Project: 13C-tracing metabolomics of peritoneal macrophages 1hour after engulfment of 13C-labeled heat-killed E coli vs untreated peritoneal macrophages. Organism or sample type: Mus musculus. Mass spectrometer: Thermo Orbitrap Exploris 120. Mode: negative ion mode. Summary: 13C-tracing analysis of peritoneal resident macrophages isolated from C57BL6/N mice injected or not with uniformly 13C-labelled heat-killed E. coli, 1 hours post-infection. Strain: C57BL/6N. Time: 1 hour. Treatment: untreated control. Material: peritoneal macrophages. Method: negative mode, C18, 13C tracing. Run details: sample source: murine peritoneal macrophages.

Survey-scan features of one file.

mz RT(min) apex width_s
129.019 3.66 7.6e5 10
201.958 3.66 3.6e5 6
759.508 3.66 2.6e5 4
389.292 3.66 2.4e5 4
126.936 3.66 1.1e5 3
585.528 3.66 1.6e5 5
486.274 3.66 1.3e5 2
84.009 3.66 1.1e5 2
794.548 3.67 3.0e5 7
755.527 3.67 2.7e5 6
681.553 3.67 1.9e5 7
351.221 3.67 1.8e5 4
116.938 3.67 1.3e5 6
75.284 3.67 1.1e5 31
443.242 3.67 8.3e5 8
467.287 3.67 4.6e5 6
669.298 3.67 3.0e5 7
116.936 3.67 1.6e5 8
249.078 3.67 1.5e5 2
681.480 3.67 9.4e4 2
240.077 3.68 1.9e5 7
239.093 3.68 1.4e5 6
136.965 3.68 1.4e5 5
796.545 3.68 1.2e5 2
327.254 3.68 1.1e5 5
533.352 3.68 4.5e5 5
389.325 3.68 1.9e5 3
209.095 3.68 1.4e5 2
341.161 3.68 1.0e5 2
161.100 3.69 3.4e5 3
594.376 3.69 3.2e5 5
72.993 3.69 3.0e5 8
160.937 3.69 2.5e5 2
633.459 3.69 2.3e5 3
221.082 3.69 2.2e5 6
361.278 3.69 1.8e5 6
329.124 3.69 1.6e5 5
240.081 3.69 1.6e5 3
459.351 3.69 1.3e5 4
468.289 3.69 1.2e5 3
